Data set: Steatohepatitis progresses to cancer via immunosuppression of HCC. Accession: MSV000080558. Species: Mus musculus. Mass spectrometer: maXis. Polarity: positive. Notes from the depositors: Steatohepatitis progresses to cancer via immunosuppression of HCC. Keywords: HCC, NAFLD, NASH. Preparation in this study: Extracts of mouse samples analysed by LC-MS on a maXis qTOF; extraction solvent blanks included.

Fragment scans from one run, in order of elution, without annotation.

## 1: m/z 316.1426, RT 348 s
# m/z	Int.
127.9557	15.28
171.0828	11.79
180.1009	100.00
204.0295	18.15
206.0465	14.65
222.0410	16.56
234.2311	13.06
240.0540	40.14
242.0659	13.70
243.2083	14.01
254.0964	12.42
271.1990	12.74
275.0531	11.15
303.1681	34.72

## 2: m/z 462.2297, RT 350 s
# m/z	Int.
132.0978	18.69
150.0602	28.59
157.1020	17.76
159.1140	11.21
180.1029	10.84
183.1147	11.21
211.1460	12.71
285.1836	100.00
286.1893	24.30
415.2208	11.03
416.2151	12.15
443.2753	10.84
459.3426	15.70
462.2291	85.06

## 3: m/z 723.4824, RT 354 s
# m/z	Int.
121.1020	4.57
135.1151	6.15
149.1318	3.72
161.1319	3.72
175.1489	4.57
263.2034	4.36
275.1999	6.02
339.2704	7.39
357.2039	4.36
357.2757	100.00
358.2802	29.03
373.2719	3.80
375.2889	52.78
376.2912	19.45

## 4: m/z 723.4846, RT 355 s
# m/z	Int.
135.1174	6.69
193.1240	7.45
213.1618	5.17
221.1535	4.87
249.1839	7.07
263.1969	7.60
302.2181	4.71
321.2497	4.87
337.2278	4.79
355.2598	5.02
357.2777	100.00
358.2843	25.24
375.2842	19.92
376.2885	8.51

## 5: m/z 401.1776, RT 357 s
# m/z	Int.
145.1008	4.19
161.1263	4.48
241.1963	3.97
271.2044	3.09
277.2155	4.04
309.1829	5.07
325.1394	3.97
355.2618	3.16
357.1751	4.34
383.3259	3.53
399.1690	3.82
399.2817	3.75
399.3195	4.19
401.1764	100.00

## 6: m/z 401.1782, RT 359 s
# m/z	Int.
112.0578	4.92
121.1017	8.74
126.0226	8.61
165.1252	8.88
255.1757	5.87
277.2146	5.87
309.1806	5.60
357.1689	5.87
380.2366	5.60
383.2254	6.42
383.2556	4.92
399.1617	5.74
399.2098	8.47
401.1784	100.00

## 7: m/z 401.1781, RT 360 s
# m/z	Int.
119.0872	17.22
135.1187	14.07
145.0963	9.24
155.0849	8.83
155.1031	8.83
181.0949	8.40
190.1663	8.19
277.2174	16.38
319.2150	8.40
383.2945	9.88
385.8057	8.83
399.1982	10.93
399.3082	10.30
401.1769	100.00

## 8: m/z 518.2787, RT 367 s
# m/z	Int.
225.0908	21.22
353.2466	19.41
371.2548	20.54
395.2251	18.29
413.2386	45.14
431.2491	59.57
432.2519	17.60
449.2538	100.00
450.2699	22.35
467.2662	85.35
468.2777	26.20
495.2615	79.69
496.2727	24.16
515.2997	19.41

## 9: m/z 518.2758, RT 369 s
# m/z	Int.
145.1002	40.41
149.1348	29.57
159.1175	34.47
349.1755	33.01
413.2372	52.20
429.2330	34.99
431.2386	45.80
449.2572	91.60
495.2620	100.00
515.2842	43.85
515.3654	74.85
516.2673	31.03
516.3737	53.22
518.2749	42.85

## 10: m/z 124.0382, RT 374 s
# m/z	Int.
80.0520	7.39
124.0379	100.00

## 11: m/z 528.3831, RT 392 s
# m/z	Int.
135.1175	4.24
141.0913	3.78
142.0252	100.00
149.1301	4.34
173.1317	4.43
195.1118	4.72
323.7078	4.53
367.3334	6.79
368.3459	4.53
369.2279	4.06
398.4349	4.34
401.2476	4.06
511.2656	4.15
528.3774	11.51

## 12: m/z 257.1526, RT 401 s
# m/z	Int.
81.0709	12.37
107.0846	11.35
121.0991	13.83
137.0525	11.79
170.0809	20.09
171.0807	11.06
216.1281	16.88
217.0735	13.98
225.1318	100.00
234.1358	96.63
237.1430	31.30
243.1412	25.61
246.1461	78.91
255.1520	21.55

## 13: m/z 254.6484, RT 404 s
# m/z	Int.
93.0697	14.89
107.0877	16.42
165.0614	13.67
170.0751	18.54
171.0843	13.98
177.0886	14.89
207.1210	24.32
216.1270	23.71
225.1304	100.00
234.1383	76.90
243.1417	31.91
245.1877	16.42
246.1478	17.93
253.1066	13.98

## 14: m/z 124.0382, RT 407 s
# m/z	Int.
113.9663	2.85
124.0388	100.00

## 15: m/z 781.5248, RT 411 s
# m/z	Int.
135.1146	3.69
137.1313	4.37
147.1160	3.49
163.1471	3.91
167.1024	3.95
243.2145	6.54
261.2225	5.55
307.2617	87.74
308.2646	16.76
339.2668	6.65
357.2764	100.00
358.2795	13.11
375.2853	17.97
767.5834	5.85

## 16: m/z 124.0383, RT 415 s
# m/z	Int.
123.0229	3.27
123.0565	13.89
123.0885	2.12
123.1187	4.74
123.9521	3.59
124.0401	100.00
124.0868	41.19

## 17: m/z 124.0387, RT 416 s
# m/z	Int.
81.0534	3.73
124.0383	100.00

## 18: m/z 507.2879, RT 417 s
# m/z	Int.
123.1189	14.01
162.0221	52.29
179.0479	62.16
269.2195	13.39
353.1961	11.93
381.2277	18.62
391.2928	14.22
445.1966	38.28
446.2092	14.65
504.3689	16.11
505.2638	12.34
505.3175	18.82
505.3515	25.51
507.2883	100.00

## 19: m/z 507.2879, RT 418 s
# m/z	Int.
161.1343	21.68
162.0213	55.22
179.0459	36.01
247.1714	18.88
381.2287	31.81
399.2468	18.53
445.1866	34.62
446.2007	33.91
463.2006	23.43
464.2106	18.88
505.2728	43.02
505.3049	30.76
505.3467	24.48
507.2839	100.00

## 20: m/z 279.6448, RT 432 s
# m/z	Int.
104.1090	100.00
118.9196	35.72
123.1139	37.50
136.9296	36.60
167.0436	29.47
184.0362	28.56
184.0726	34.81
191.1277	31.25
198.9679	28.56
208.0425	43.75
209.1524	35.72
210.9714	31.25
228.9709	37.50
261.2140	28.56

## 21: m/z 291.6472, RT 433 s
# m/z	Int.
162.9450	61.91
180.9557	84.13
184.0731	96.83
187.0002	52.39
205.0479	50.78
211.0256	58.74
228.1867	61.91
228.9751	65.09
240.1052	100.00
244.0265	60.30
257.1166	58.74
272.1396	60.30
283.7066	52.39
285.0079	60.30

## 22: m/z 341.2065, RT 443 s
# m/z	Int.
88.0753	11.20
90.0503	7.34
164.0532	7.34
187.1146	8.11
247.9306	7.14
252.2637	10.81
278.1362	6.95
282.2781	100.00
283.1797	10.04
300.2281	8.69
300.2866	90.92
313.6967	7.53
319.1401	8.50
321.2128	7.34

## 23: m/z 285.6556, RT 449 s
# m/z	Int.
83.0870	65.52
135.9289	37.93
158.0405	49.41
162.9492	80.42
167.0407	50.59
184.0720	100.00
206.0686	35.63
228.9826	47.11
240.1000	73.56
246.9880	94.23
264.1786	51.72
267.2279	42.51
267.8704	36.78
277.1565	70.12

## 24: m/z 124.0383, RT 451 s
# m/z	Int.
122.0254	3.24
124.0385	100.00

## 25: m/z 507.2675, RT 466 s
# m/z	Int.
120.9636	3.83
133.1013	3.83
176.9913	7.67
184.0718	40.92
195.0020	21.46
269.0320	4.88
313.2722	14.36
314.2766	10.94
365.3030	12.13
415.2302	8.01
445.2633	3.83
489.3495	4.04
504.3479	8.08
507.2688	100.00

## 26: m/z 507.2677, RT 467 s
# m/z	Int.
123.1147	4.51
176.9893	11.24
184.0723	29.81
195.0016	14.82
201.1662	4.26
239.1578	4.43
313.2718	13.96
365.3010	16.27
443.3494	4.34
445.2548	4.68
504.2924	10.05
504.3421	6.65
505.3413	12.18
507.2681	100.00

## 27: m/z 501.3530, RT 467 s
# m/z	Int.
104.1110	2.16
126.0229	2.39
219.1722	2.44
239.1687	2.11
313.2692	5.16
314.2755	2.22
414.2401	2.39
447.2424	2.11
459.2406	2.77
498.2956	2.89
499.3268	6.05
499.3680	9.05
499.7573	2.05
501.3544	100.00

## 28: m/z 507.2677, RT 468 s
# m/z	Int.
95.0898	8.38
131.0873	6.09
176.9933	7.07
184.0714	27.95
195.0017	14.79
313.2656	6.64
339.2882	7.29
365.3020	17.30
366.3085	8.16
487.3346	6.64
504.3238	6.85
504.4005	7.62
505.3335	9.69
507.2676	100.00

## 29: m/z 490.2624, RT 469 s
# m/z	Int.
93.0689	31.32
122.0257	64.99
129.0694	19.32
130.0486	14.36
131.0845	27.42
159.1175	24.80
164.0375	100.00
169.1005	17.49
227.1398	14.88
255.1662	15.93
445.2647	14.88
447.2505	22.97
451.2732	13.84
488.3164	38.89

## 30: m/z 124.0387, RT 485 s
# m/z	Int.
99.9497	4.30
124.0391	100.00

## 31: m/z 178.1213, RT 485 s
# m/z	Int.
77.0221	13.02
91.0511	7.14
119.0464	5.04
131.0494	9.66
149.0173	20.59
150.1033	13.87
155.9746	9.66
162.0276	9.24
178.1249	100.00

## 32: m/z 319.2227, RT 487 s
# m/z	Int.
133.0337	12.77
151.9950	11.91
162.0424	15.75
167.1806	12.34
182.1034	12.77
189.0736	13.62
213.7949	17.87
217.1259	16.60
244.9465	12.34
273.0356	13.62
282.2394	16.60
289.1907	12.34
317.2121	21.28
319.2206	100.00

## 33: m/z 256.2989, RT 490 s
# m/z	Int.
84.0447	13.26
85.1025	11.24
97.9890	10.85
109.0642	12.85
135.1202	15.26
154.9425	12.85
172.0612	16.06
190.0701	12.45
214.1175	13.66
236.1539	11.65
245.1330	16.06
246.1436	16.87
254.7277	10.85
256.2987	100.00

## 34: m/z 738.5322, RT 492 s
# m/z	Int.
126.0208	48.80
149.1302	8.35
309.2535	11.24
337.2543	10.75
338.2527	8.18
355.2599	34.03
356.2651	13.96
462.2667	39.16
463.2697	11.55
480.2776	100.00
481.2811	13.32
482.2744	11.24
498.2866	22.47
499.2951	14.77

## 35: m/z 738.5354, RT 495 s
# m/z	Int.
126.0240	52.25
212.1368	11.40
319.2464	11.40
337.2490	24.71
338.2574	22.57
355.2611	46.07
462.2603	50.59
480.2756	100.00
481.2787	26.61
482.2743	26.83
482.3315	11.64
483.2625	11.64
498.2881	43.24
499.2877	16.63

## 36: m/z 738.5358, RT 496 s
# m/z	Int.
126.0220	75.34
159.1147	15.28
184.0758	10.25
213.1630	12.77
215.1755	10.07
319.2472	9.35
337.2527	30.03
355.2594	29.49
356.2595	9.71
462.2646	23.02
480.2780	100.00
481.2823	31.30
498.2852	32.91
499.2855	22.12

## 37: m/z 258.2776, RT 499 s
# m/z	Int.
83.0872	9.26
97.1025	9.63
131.0068	7.41
134.0997	12.22
167.0203	9.26
172.9542	11.85
177.1143	10.37
184.0863	8.89
210.1527	7.04
223.0441	10.00
229.1409	12.96
230.9872	8.15
245.1135	9.63
258.2791	100.00

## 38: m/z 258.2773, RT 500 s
# m/z	Int.
81.0737	6.03
85.1012	15.81
118.9181	7.18
136.9301	8.33
154.9445	10.63
173.1393	6.90
173.9789	7.47
185.9985	7.76
191.0486	6.61
194.9667	9.77
200.1244	9.77
238.2541	7.76
256.3057	6.61
258.2773	100.00

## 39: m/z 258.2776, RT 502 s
# m/z	Int.
86.1057	9.89
109.1029	6.59
116.0717	7.69
118.9202	6.32
149.0064	7.14
174.1375	7.42
176.9828	4.67
203.0235	6.59
207.1285	6.87
228.9807	8.79
234.1310	12.92
237.1306	8.51
246.1336	7.97
258.2754	100.00

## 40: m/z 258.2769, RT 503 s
# m/z	Int.
136.9312	4.07
149.0038	9.30
173.0191	6.68
221.1520	5.52
234.1232	6.40
239.1438	8.72
240.1578	5.52
240.2457	6.68
241.1348	12.50
248.1522	7.56
258.2767	100.00

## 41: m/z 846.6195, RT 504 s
# m/z	Int.
86.0941	1.81
104.1072	14.70
146.9823	4.63
341.3018	4.43
342.3108	1.42
487.2776	37.08
488.2772	9.19
489.2881	2.13
524.3867	2.18
546.2584	2.13
546.3516	100.00
547.3549	30.74
548.2875	1.59
548.3593	5.51

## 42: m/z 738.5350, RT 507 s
# m/z	Int.
126.0217	82.96
257.1846	10.96
309.2599	10.96
319.2354	11.94
337.2484	36.21
355.2596	21.13
462.2670	38.75
463.2679	19.76
478.2656	10.96
480.2747	100.00
481.2854	38.94
498.2875	64.99
499.2899	31.91
735.4357	14.09

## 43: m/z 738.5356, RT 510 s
# m/z	Int.
126.0217	46.95
184.1128	7.53
208.0612	8.82
319.2383	8.43
337.2495	24.65
338.2574	9.21
355.2607	13.75
462.2635	28.15
463.2672	14.53
480.2751	100.00
481.2759	28.03
498.2338	7.26
498.2903	54.88
499.2923	8.95

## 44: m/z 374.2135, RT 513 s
# m/z	Int.
106.0649	100.00
107.0660	4.80
155.0786	4.32
159.1171	3.36
230.1339	6.95
257.1092	3.24
284.1547	4.08
299.1119	5.04
299.1468	3.48
313.1845	3.60
320.6975	4.20
337.2170	4.92
372.2902	3.60
374.2096	14.27

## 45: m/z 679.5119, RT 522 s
# m/z	Int.
230.1297	1.27
311.1884	1.86
348.2402	10.85
348.7452	4.36
349.2439	3.36
351.1862	1.97
351.2486	100.00
352.2505	16.27
353.2588	3.41
371.1078	1.23
512.3742	7.42
512.8681	5.39
677.4041	1.14
677.4395	1.41

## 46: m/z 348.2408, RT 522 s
# m/z	Int.
82.0728	3.19
149.0104	6.57
193.1138	3.91
230.1417	7.23
237.2159	3.71
293.1842	4.75
311.1889	15.95
311.2495	3.00
312.1979	4.82
312.2536	3.65
315.1392	3.71
329.2013	7.35
329.2427	3.12
348.2404	100.00

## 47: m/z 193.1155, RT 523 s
# m/z	Int.
83.0889	21.47
91.0519	19.02
123.1180	15.33
131.0000	27.61
133.0649	15.95
135.0435	15.33
135.1194	9.81
149.0173	25.76
167.0119	19.63
168.0209	9.20
176.1489	12.27
193.1124	100.00

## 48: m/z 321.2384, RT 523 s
# m/z	Int.
138.0998	5.24
139.0187	4.16
167.1014	4.32
174.9704	5.08
197.0930	4.93
201.1237	4.16
207.1731	6.16
217.1933	4.01
257.2334	6.32
268.1173	5.39
305.2408	10.48
307.2504	4.16
319.2275	12.17
321.2353	100.00

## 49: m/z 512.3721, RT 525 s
# m/z	Int.
130.9998	6.80
184.0718	3.81
193.1148	4.08
230.1355	17.76
311.1888	18.07
312.1882	5.48
329.1990	10.03
341.3045	9.33
348.2410	100.00
348.7408	52.44
349.2431	11.31
350.2424	5.79
510.3893	27.32
512.3758	18.97

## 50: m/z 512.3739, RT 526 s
# m/z	Int.
104.1068	4.99
184.0728	5.86
223.0452	6.14
230.1344	9.97
293.1783	5.10
311.1855	22.46
311.2536	4.22
329.2008	9.64
341.2993	3.89
348.2424	100.00
348.7444	44.92
349.2515	7.62
510.3955	17.97
512.3804	9.42

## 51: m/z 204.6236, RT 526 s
# m/z	Int.
81.0699	7.40
83.0851	4.68
95.0824	7.28
97.0983	4.81
97.9794	6.37
112.9958	5.45
121.1010	10.52
131.0018	28.83
149.0117	38.70
167.0205	19.09
184.1094	9.87
184.1311	6.62
193.1151	100.00
202.1236	25.59

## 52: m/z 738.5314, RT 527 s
# m/z	Int.
126.0217	74.07
311.1846	19.71
319.2426	17.60
329.1984	11.85
337.2482	19.71
355.2621	27.93
413.2146	11.15
462.2671	30.64
463.2672	11.04
480.2756	100.00
481.2750	17.02
482.2697	8.33
498.2804	15.14
499.3024	17.49

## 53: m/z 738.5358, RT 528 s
# m/z	Int.
123.1186	7.12
126.0215	32.40
311.1834	11.43
319.2354	6.22
329.1962	6.12
337.2475	25.68
355.2624	17.35
462.2636	19.46
463.2766	12.24
480.2762	100.00
481.2795	29.49
482.2827	11.33
498.2924	46.04
499.2946	10.03

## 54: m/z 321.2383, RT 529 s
# m/z	Int.
86.0955	13.02
133.0997	15.32
148.0836	11.11
161.0967	11.49
165.0865	12.26
191.1668	10.35
220.0888	11.88
238.9222	8.81
297.2038	12.26
304.2514	9.20
305.2402	16.86
309.1867	12.26
319.2215	22.99
321.2408	100.00

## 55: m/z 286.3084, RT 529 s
# m/z	Int.
109.0983	5.22
113.0614	3.76
140.0120	4.80
164.0492	5.22
215.0602	3.76
225.0264	4.17
226.9990	4.39
230.9993	6.05
250.1106	5.84
271.1375	6.26
276.1375	6.68
276.1829	5.43
277.1599	7.51
286.3083	100.00

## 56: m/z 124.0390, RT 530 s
# m/z	Int.
123.0548	14.56
124.0389	100.00
124.0860	12.21

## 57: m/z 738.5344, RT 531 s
# m/z	Int.
126.0222	56.69
159.1193	9.01
161.1320	7.56
199.1470	6.22
311.1819	6.84
319.2428	6.95
337.2466	13.99
413.2155	9.95
462.2686	15.65
480.2741	100.00
481.2838	26.00
498.2852	30.05
499.2959	7.46
736.4322	6.22

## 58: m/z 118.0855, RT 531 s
# m/z	Int.
101.0616	15.81
118.0844	100.00

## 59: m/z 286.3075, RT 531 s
# m/z	Int.
87.0442	7.17
93.0717	7.99
118.0757	6.06
135.1192	9.09
167.0232	6.06
175.1454	5.79
177.0817	10.19
214.1077	7.99
226.7785	8.26
239.1285	11.02
275.1756	7.44
277.0815	6.34
277.1506	6.61
286.3103	100.00

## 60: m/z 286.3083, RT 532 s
# m/z	Int.
111.1191	8.44
119.0876	9.28
136.0064	10.13
147.0705	8.01
148.0748	15.19
155.0167	7.17
189.1593	9.70
190.0731	13.93
229.1003	9.70
242.0735	10.55
244.8992	11.40
262.0705	13.50
284.3283	18.14
286.3069	100.00

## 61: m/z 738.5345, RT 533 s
# m/z	Int.
126.0206	25.29
241.1611	7.05
319.2422	9.49
337.2500	13.15
355.2593	14.10
462.2672	25.98
464.2602	6.71
480.2790	100.00
481.2802	28.96
482.2789	6.92
498.2899	41.82
499.2867	21.90
735.3684	5.15
736.4313	6.03

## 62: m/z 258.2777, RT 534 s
# m/z	Int.
84.9623	4.79
85.1002	5.02
93.0552	5.98
119.0854	5.74
121.1014	5.26
147.9033	5.74
168.9749	4.07
177.0218	4.07
214.1160	5.74
220.1013	5.50
232.0355	4.54
249.1708	8.14
256.1496	9.81
258.2760	100.00

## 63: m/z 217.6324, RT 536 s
# m/z	Int.
81.0698	21.29
95.0846	17.97
131.0017	60.94
133.1045	7.81
137.1394	7.23
149.0124	66.60
165.1580	6.64
167.0208	39.84
193.0703	9.38
197.1159	57.62
197.8677	6.45
201.8710	5.86
206.1235	100.00
215.1319	11.52

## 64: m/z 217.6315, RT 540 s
# m/z	Int.
81.0717	12.63
95.0849	11.25
121.0986	9.70
130.9800	8.17
131.0023	41.28
149.0099	28.66
166.1024	8.94
167.0210	15.56
197.1208	58.11
198.1208	7.24
205.1342	7.24
206.1246	100.00
207.1231	8.32
215.1307	12.33

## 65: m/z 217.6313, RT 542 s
# m/z	Int.
81.0701	15.89
82.0717	7.59
95.0847	8.86
96.0894	10.55
109.1006	8.72
121.0967	9.84
131.0020	50.34
147.1176	9.14
149.0108	76.66
167.0230	18.98
185.0310	8.86
197.1184	95.36
198.1206	10.13
206.1233	100.00

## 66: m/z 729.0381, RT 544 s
# m/z	Int.
131.0010	2.47
197.1163	2.83
319.1950	4.42
337.2025	10.88
338.2095	2.46
374.2568	46.04
374.7591	22.03
375.2603	6.72
377.2641	100.00
378.2681	21.20
379.2728	2.29
551.3958	22.27
551.8989	14.51
552.3990	7.17

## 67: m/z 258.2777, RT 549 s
# m/z	Int.
85.0999	6.70
99.1177	9.78
167.0183	6.15
201.0876	11.73
206.1217	6.70
212.1080	6.98
231.0603	6.43
231.1985	8.10
240.1467	9.22
241.1008	11.45
253.1110	5.59
258.2775	100.00

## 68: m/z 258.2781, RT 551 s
# m/z	Int.
81.0716	10.27
85.1033	12.67
89.0602	8.91
171.0288	6.85
174.0988	4.45
185.0260	9.59
197.1123	6.16
206.1225	31.15
246.0524	4.45
256.2667	7.53
258.2752	100.00

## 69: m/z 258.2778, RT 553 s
# m/z	Int.
85.1031	7.12
123.1159	12.30
171.1157	9.06
173.1290	5.83
190.1379	6.79
194.9537	7.12
197.1190	9.39
202.9948	8.42
206.1187	8.42
208.0077	7.12
215.9462	4.53
228.1741	10.36
245.0826	7.45
258.2803	100.00

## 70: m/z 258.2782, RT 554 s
# m/z	Int.
123.1160	8.51
177.1239	6.74
215.1294	12.41
219.0682	6.03
224.0491	8.15
233.9296	9.22
237.1464	7.45
245.0590	7.09
258.2783	100.00

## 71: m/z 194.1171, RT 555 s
# m/z	Int.
95.0803	26.50
103.0562	30.78
130.9993	25.64
135.0435	100.00
142.0531	22.23
153.0048	21.36
177.1135	30.78
188.9729	18.81

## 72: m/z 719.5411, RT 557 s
# m/z	Int.
159.1194	6.33
361.7364	5.83
363.2554	6.57
365.2669	14.03
368.2538	11.79
368.7455	8.06
374.2523	12.90
375.2653	6.33
377.2634	100.00
378.2702	21.34
523.3304	6.70
545.3985	6.45
717.4158	9.55
717.4772	8.31

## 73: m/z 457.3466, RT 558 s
# m/z	Int.
115.0365	15.78
197.0512	6.63
245.2285	8.97
289.1364	6.43
301.2067	6.63
314.1672	6.82
327.2726	7.41
335.0255	8.77
399.3221	7.02
409.2099	11.30
431.3845	6.63
439.3478	6.82
455.3524	12.87
457.3531	100.00

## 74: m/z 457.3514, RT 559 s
# m/z	Int.
84.0826	6.08
131.0841	5.73
135.1149	8.76
161.1257	7.51
191.1768	5.55
226.1152	5.73
302.6784	6.26
337.1986	8.94
344.2300	5.90
415.2105	5.73
443.3421	7.51
455.3076	10.38
455.3499	24.87
457.3456	100.00

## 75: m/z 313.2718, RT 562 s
# m/z	Int.
83.0870	10.22
85.0984	8.76
95.0850	13.50
97.0899	8.39
109.0934	10.95
120.0792	11.32
123.1142	8.39
141.0657	11.68
153.1243	11.32
179.1809	8.76
269.1875	11.32
296.2606	9.49
311.2971	10.95
313.2732	100.00

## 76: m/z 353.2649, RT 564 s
# m/z	Int.
81.0635	5.19
90.0582	5.79
95.0886	4.60
111.1159	5.04
170.9918	5.34
171.0630	5.19
184.0763	9.05
193.0484	4.75
264.1723	5.79
293.1805	7.42
311.1430	5.19
322.2706	6.82
351.2552	7.57
353.2635	100.00

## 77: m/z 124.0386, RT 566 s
# m/z	Int.
80.0462	11.77
124.0382	100.00

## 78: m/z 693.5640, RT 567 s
# m/z	Int.
184.0724	2.67
228.1057	2.40
353.2593	5.58
360.2227	2.58
362.2630	2.81
365.2679	21.20
366.2678	3.64
367.3170	4.47
690.4356	3.18
690.4846	4.01
691.3865	4.38
691.4639	9.04
691.5131	4.66
693.5651	100.00

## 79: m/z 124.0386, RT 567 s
# m/z	Int.
107.0616	5.48
124.0383	100.00

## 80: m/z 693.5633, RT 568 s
# m/z	Int.
184.0704	3.09
202.1331	2.47
353.2635	6.62
365.2644	15.94
366.2676	5.11
367.3281	3.76
379.2344	2.92
451.3772	2.75
690.4286	3.76
690.4958	2.36
691.3571	2.47
691.3904	3.37
691.4645	8.98
693.5626	100.00

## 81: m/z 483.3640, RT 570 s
# m/z	Int.
115.0399	1.90
197.0776	3.07
219.0987	2.85
234.1204	2.68
308.6885	1.86
337.2495	1.99
421.3091	1.86
447.3415	2.42
463.2881	2.07
480.2623	2.12
480.3803	2.55
481.2784	6.57
481.3636	30.64
483.3638	100.00

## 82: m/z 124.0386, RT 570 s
# m/z	Int.
123.0552	13.73
123.0923	5.78
124.0387	100.00
124.0859	42.04

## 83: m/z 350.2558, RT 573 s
# m/z	Int.
95.0871	9.03
112.0298	17.33
123.0939	12.63
131.0011	25.81
239.2334	14.98
313.2041	21.66
313.2730	27.25
314.1997	9.56
331.2130	49.27
331.2816	20.21
332.2188	11.01
332.2887	18.77
348.2548	17.50
350.2571	100.00

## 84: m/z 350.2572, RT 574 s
# m/z	Int.
83.0885	9.09
130.9995	18.18
165.0621	8.67
185.1379	8.88
240.2363	9.09
313.2062	15.22
313.2716	20.08
314.2764	10.57
329.2489	10.78
331.2144	30.03
331.2838	15.22
332.2085	9.30
332.2851	9.94
350.2555	100.00

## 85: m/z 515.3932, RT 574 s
# m/z	Int.
112.0315	10.72
142.0219	11.33
223.0477	6.87
231.1416	16.03
303.2293	6.51
331.2160	17.71
341.2926	7.23
349.2373	6.99
350.2586	100.00
350.7597	66.02
351.2553	14.10
363.1717	9.52
512.3395	14.82
513.3185	77.73

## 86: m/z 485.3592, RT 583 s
# m/z	Int.
155.0092	2.98
157.0541	4.12
197.0788	6.26
211.1468	3.21
290.1812	3.82
321.2763	13.28
322.2780	4.81
335.2059	2.90
443.3200	2.90
469.3016	3.74
482.3633	7.86
483.2983	10.69
483.3702	43.51
485.3568	100.00

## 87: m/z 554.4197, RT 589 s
# m/z	Int.
112.0291	3.00
149.0098	2.44
207.1321	2.77
244.1509	9.10
321.2107	5.32
339.2173	16.17
339.2886	2.83
340.2224	3.43
357.2326	6.04
376.2721	100.00
376.7740	42.36
377.2768	14.60
378.2718	3.23
554.4211	21.12

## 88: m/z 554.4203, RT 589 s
# m/z	Int.
131.0013	2.96
207.1303	3.93
223.0461	5.17
244.1498	15.19
321.2099	6.53
339.2180	26.32
340.2213	4.88
357.2285	8.72
376.2729	100.00
376.7755	44.92
377.2769	11.11
377.7722	4.58
395.2477	3.58
554.4192	35.55

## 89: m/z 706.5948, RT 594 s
# m/z	Int.
125.0001	3.75
184.0726	100.00
185.0763	6.24
349.2698	13.65
350.3015	87.30
351.3076	19.29
352.3106	2.19
379.2814	36.33
380.2845	12.24
563.4965	4.11
703.4282	2.28
703.5035	3.53
703.5801	27.29
704.5779	17.40

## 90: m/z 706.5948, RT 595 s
# m/z	Int.
124.9984	3.38
184.0441	4.08
184.0723	100.00
185.0738	2.78
347.2510	2.19
349.2712	8.39
350.3019	63.67
351.3068	13.62
379.2804	26.22
380.2845	7.62
703.4234	2.09
703.5786	28.86
704.4833	2.09
704.5757	16.54

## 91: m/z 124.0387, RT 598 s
# m/z	Int.
123.0588	11.18
123.0909	12.57
124.0382	100.00
124.0863	66.75
